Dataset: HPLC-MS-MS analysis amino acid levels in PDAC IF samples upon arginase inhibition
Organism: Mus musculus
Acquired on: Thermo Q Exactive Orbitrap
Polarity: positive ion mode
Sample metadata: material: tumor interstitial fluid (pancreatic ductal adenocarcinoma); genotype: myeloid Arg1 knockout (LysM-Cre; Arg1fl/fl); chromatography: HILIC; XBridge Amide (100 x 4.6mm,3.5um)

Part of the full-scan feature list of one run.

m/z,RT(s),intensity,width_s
239.079,372,6.4e4,10
230.211,372,5.6e4,13
484.302,372,4.9e4,7
274.165,372,4.6e4,7
497.235,372,3.4e4,9
261.131,372,3.2e4,10
174.102,372,2.8e4,26
266.152,372,2.5e4,6
172.972,374,2.6e5,9
156.998,374,7.2e4,9
376.280,374,6.4e4,7
232.993,374,6.2e4,9
217.019,374,5.7e4,10
326.196,374,5.7e4,6
187.108,374,3.7e4,38
190.944,374,3.1e4,6
155.154,375,5.1e5,7
369.107,375,4.9e5,7
336.216,375,3.4e5,6
353.133,375,2.9e5,6
197.039,375,2.1e5,13
345.178,375,1.9e5,7
300.278,375,1.9e5,6
462.267,375,1.7e5,12
147.076,375,1.4e5,13
300.217,375,1.4e5,7
158.843,375,1.3e5,14
154.050,375,1.3e5,10
374.264,375,1.2e5,9
318.227,375,9.4e4,9
325.081,375,8.6e4,9
431.311,375,7.9e4,7
177.066,375,6.9e4,10
448.337,375,6.4e4,6
411.214,375,6.2e4,9
300.228,375,6.2e4,7
463.230,375,6.0e4,9
309.107,375,5.8e4,6
407.063,375,5.3e4,6
161.092,375,5.1e4,27
442.301,375,4.9e4,6
391.089,375,4.8e4,6
287.233,375,4.6e4,6
251.048,375,4.4e4,6
419.204,375,3.5e4,7
139.086,375,2.9e4,26
212.149,375,2.5e4,15
229.199,375,2.4e4,13
287.125,376,3.5e5,9
170.081,376,1.2e5,10
156.845,376,1.1e5,13
241.093,376,8.0e4,9
356.243,376,7.4e4,10
390.284,376,7.1e4,7
113.034,376,6.4e4,12
140.871,376,5.7e4,13
420.307,376,5.3e4,6
460.272,376,5.2e4,6
481.160,376,5.1e4,8
337.142,376,4.6e4,17
355.247,376,3.9e4,7
280.096,376,3.3e4,65
316.284,376,3.2e4,13
490.271,378,3.1e5,8
457.794,378,2.7e5,7
468.257,378,1.4e5,10
472.798,378,8.6e4,6
214.159,378,7.9e4,6
482.286,378,7.5e4,15
308.185,378,7.0e4,6
487.235,378,6.9e4,9
422.195,378,6.2e4,15
166.054,378,4.5e4,13
101.093,378,3.9e4,6
486.815,378,3.9e4,6
123.084,378,3.7e4,55
226.048,378,3.2e4,16
216.196,378,2.7e4,12
141.005,378,2.7e4,16
168.065,379,4.4e5,10
116.794,379,2.2e5,9
243.098,379,1.6e5,9
125.000,379,1.2e5,6
494.810,379,8.6e4,6
142.869,379,6.1e4,16
323.065,379,6.0e4,6
200.164,379,6.0e4,18
121.050,379,5.3e4,7
411.118,379,4.8e4,6
400.269,379,4.2e4,6
160.097,379,4.2e4,16
140.011,379,4.0e4,6
483.262,379,4.0e4,6
491.147,379,3.9e4,6
117.044,379,3.6e4,6
200.004,379,3.3e4,32
98.984,379,3.2e4,12
376.259,379,3.0e4,14
188.164,379,2.9e4,10
171.113,379,2.9e4,13
91.052,379,2.6e4,41
199.039,381,5.0e5,22
409.198,381,5.0e5,7
388.269,381,4.9e5,7
332.243,381,3.9e5,6
335.221,381,1.7e5,9
393.225,381,1.6e5,7
239.175,381,1.6e5,9
240.065,381,1.3e5,16
150.055,381,1.0e5,10
245.099,381,8.3e4,9
423.153,381,8.1e4,6
317.211,381,7.9e4,9
420.192,381,6.1e4,10
80.993,381,5.9e4,69
251.077,381,5.2e4,7
240.028,381,5.1e4,11
130.065,381,4.4e4,13
89.057,381,4.4e4,6
261.073,381,4.4e4,10
216.159,381,3.5e4,11
77.071,381,2.7e4,9
286.201,382,5.9e5,9
153.090,382,2.7e5,7
117.113,382,2.6e5,26
206.077,382,2.3e5,17
158.012,382,1.1e5,20
476.228,382,1.0e5,11
218.034,382,9.5e4,16
339.275,382,8.9e4,11
418.175,382,8.0e4,11
315.133,382,7.7e4,9
274.201,382,4.5e4,7
198.010,382,3.7e4,44
179.119,382,3.4e4,7
214.180,382,2.8e4,49
238.982,382,2.8e4,11
163.133,384,1.8e5,22
247.108,384,6.3e4,7
456.132,384,5.5e4,11
260.044,384,4.9e4,11
412.292,384,4.8e4,6
124.024,384,4.8e4,19
167.074,384,4.0e4,11
121.974,384,3.9e4,16
186.149,384,3.8e4,9
372.284,384,3.7e4,9
208.075,384,2.4e4,13
150.058,385,2.0e5,10
294.929,385,1.9e5,9
265.179,385,1.4e5,6
188.014,385,1.3e5,9
225.072,385,1.1e5,16
429.318,385,8.1e4,9
410.337,385,8.0e4,7
239.977,385,5.6e4,16
206.027,385,4.9e4,10
224.088,385,4.9e4,19
316.920,385,4.7e4,9
181.020,385,4.5e4,19
208.064,385,4.2e4,11
409.220,385,4.1e4,7
284.972,385,4.1e4,7
360.957,385,4.0e4,6
181.037,385,3.3e4,16
222.005,387,6.5e5,11
237.979,387,5.5e5,13
218.943,387,5.3e5,9
145.097,387,3.6e5,10
202.969,387,3.2e5,9
278.955,387,2.5e5,10
234.917,387,2.3e5,9
196.952,387,2.1e5,11
183.061,387,2.0e5,20
316.234,387,1.4e5,9
186.995,387,1.3e5,9
185.021,387,1.3e5,22
208.111,387,1.2e5,10
180.978,387,1.1e5,11
262.982,387,8.6e4,7
220.941,387,8.2e4,7
300.946,387,7.9e4,9
172.040,387,7.4e4,9
297.991,387,6.9e4,9
140.143,387,6.6e4,7
339.017,387,5.8e4,11
393.247,387,5.7e4,7
111.045,387,5.5e4,16
201.026,387,5.4e4,13
376.932,387,5.1e4,7
296.927,387,4.9e4,9
182.025,387,3.9e4,19
176.875,387,3.1e4,6
215.931,387,3.0e4,6
180.987,387,2.8e4,10
167.079,388,7.3e5,9
154.123,388,7.2e5,8
172.147,388,5.3e5,10
128.071,388,4.0e5,10
102.066,388,2.3e5,4
81.988,388,2.2e5,81
136.112,388,1.1e5,8
478.196,388,8.1e4,9
185.051,388,8.0e4,9
141.139,388,7.4e4,14
153.138,388,7.4e4,10
296.137,388,6.0e4,9
380.255,388,5.2e4,8
140.108,388,5.2e4,57
298.201,388,4.5e4,7
330.227,388,4.5e4,10
180.159,388,4.3e4,16
186.112,388,3.6e4,20
280.163,388,3.5e4,7
185.165,388,3.1e4,25
373.273,388,3.0e4,6
328.211,388,2.9e4,7
92.110,388,2.8e4,29
181.015,388,2.5e4,13
184.057,389,4.5e5,20
379.127,389,4.1e5,7
396.154,389,1.6e5,7
170.110,389,1.0e5,6
172.197,389,1.0e5,6
417.083,389,9.6e4,7
401.109,389,5.9e4,6
384.394,389,5.2e4,10
232.940,389,4.6e4,19
175.989,389,3.9e4,16
260.761,389,3.5e4,20
235.119,389,3.3e4,9
362.253,391,2.9e5,10
225.083,391,8.4e4,19
142.159,391,7.7e4,10
288.178,391,6.7e4,10
250.024,391,3.5e4,7
465.260,391,3.5e4,19
60.064,392,1.9e5,16
267.206,392,1.8e5,9
170.092,392,1.3e5,9
277.105,392,8.9e4,30
217.016,392,7.4e4,16
140.082,392,7.2e4,10
356.363,392,6.1e4,7
321.130,392,5.9e4,30
283.103,392,5.3e4,13
184.096,392,5.2e4,6
409.183,392,5.1e4,22
481.204,392,4.7e4,7
304.248,392,3.4e4,7
201.031,392,3.2e4,12
222.042,392,3.1e4,10
394.342,392,2.9e4,6
284.185,392,2.8e4,11
143.118,392,2.6e4,23
143.030,392,2.4e4,12
203.062,394,7.0e5,12
241.060,394,6.6e5,16
111.537,394,6.3e5,9
130.543,394,5.7e5,7
132.987,394,4.3e5,15
170.129,394,3.8e5,32
260.066,394,3.1e5,12
159.007,394,2.7e5,17
109.532,394,2.6e5,7
119.035,394,1.5e5,7
236.022,394,1.4e5,13
181.039,394,1.4e5,9
139.018,394,1.3e5,19
184.181,394,1.3e5,33
132.050,394,1.3e5,7
137.046,394,1.2e5,9
321.059,394,1.2e5,7
100.526,394,1.2e5,7
314.280,394,1.1e5,7
218.045,394,1.1e5,17
154.215,394,1.1e5,29
244.089,394,1.0e5,13
100.029,394,9.3e4,7
150.959,394,9.0e4,12
298.141,394,8.8e4,7
239.050,394,8.8e4,14
169.058,394,7.9e4,15
286.248,394,7.8e4,32
186.828,394,7.4e4,23
194.995,394,7.4e4,13
188.176,394,7.4e4,27
140.045,394,7.0e4,7
141.553,394,6.9e4,7
255.028,394,6.8e4,9
183.149,394,6.6e4,17
91.023,394,6.6e4,9
204.027,394,6.4e4,17
121.541,394,5.8e4,6
272.185,394,5.6e4,6
186.054,394,5.5e4,20
293.968,394,5.4e4,7
258.959,394,5.4e4,7
374.253,394,5.1e4,7
400.209,394,5.0e4,9
122.547,394,5.0e4,6
238.019,394,4.9e4,13
282.167,394,4.5e4,6
179.103,394,4.3e4,6
78.066,394,4.3e4,10
185.058,394,4.3e4,43
284.233,394,4.2e4,23
262.758,394,4.2e4,20
337.145,394,4.0e4,23
249.922,394,3.8e4,10
140.013,394,3.8e4,7
248.163,394,3.8e4,20
120.542,394,3.7e4,6
180.044,394,3.5e4,26
97.016,394,3.4e4,16
97.991,394,3.3e4,20
153.209,394,3.2e4,10
150.128,394,3.1e4,6
266.151,394,3.0e4,22
196.992,394,2.8e4,9
223.033,394,2.4e4,7
121.072,395,3.0e5,9
83.022,395,1.8e5,10
110.029,395,1.4e5,7
122.554,395,1.4e5,7
274.933,395,9.1e4,9
190.144,395,8.9e4,9
242.186,395,8.7e4,9
62.037,395,8.0e4,10
98.995,395,7.1e4,13
331.988,395,7.0e4,15
89.107,395,6.9e4,27
290.907,395,5.7e4,6
159.168,395,5.5e4,27
279.072,395,5.4e4,9
263.095,395,5.4e4,9
312.974,395,5.2e4,6
112.038,395,5.2e4,7
437.178,395,5.1e4,7
231.067,395,4.7e4,6
225.134,395,4.5e4,20
222.894,395,4.2e4,9
132.057,395,3.4e4,6
89.069,395,3.4e4,19
174.013,395,3.3e4,15
213.207,395,2.9e4,22
208.181,395,2.8e4,10
195.149,395,2.8e4,7
177.018,395,2.7e4,12
259.071,395,2.4e4,13
214.155,397,7.7e4,10
73.076,397,4.8e4,38
218.175,398,2.5e5,12
434.312,398,1.9e5,10
156.102,398,6.7e4,10
227.212,398,5.7e4,10
218.007,398,3.7e4,14
192.138,398,3.0e4,19
483.342,398,3.0e4,6
159.092,398,2.4e4,10
452.359,399,6.8e4,7
188.826,399,5.6e4,23
285.228,399,5.1e4,19
352.295,399,3.9e4,9
148.060,399,2.5e4,12
158.165,401,5.7e5,26
248.170,401,1.9e5,35
304.212,401,1.3e5,9
256.985,401,1.2e5,22
341.156,401,7.0e4,16
265.974,401,5.9e4,18
192.231,401,5.3e4,32
202.067,401,4.7e4,20
250.000,401,4.6e4,9
267.980,401,3.3e4,6
208.133,401,3.1e4,9
153.102,401,2.8e4,28
160.133,402,3.9e5,9
253.227,402,1.1e5,9
241.011,402,9.4e4,14
320.181,402,7.8e4,15
228.207,402,7.5e4,29
169.134,402,7.2e4,19
436.269,402,5.7e4,7
138.091,402,5.3e4,12
151.061,402,5.0e4,20
225.033,402,3.9e4,7
206.151,402,3.9e4,7
306.950,402,3.5e4,6
252.007,402,3.2e4,9
114.128,402,3.0e4,7
88.112,402,2.9e4,25
288.253,402,2.8e4,7
176.935,402,2.5e4,9
206.115,404,2.5e5,7
269.222,404,1.1e5,13
286.212,404,9.3e4,12
220.133,404,7.7e4,9
139.123,404,7.0e4,36
170.854,404,5.6e4,36
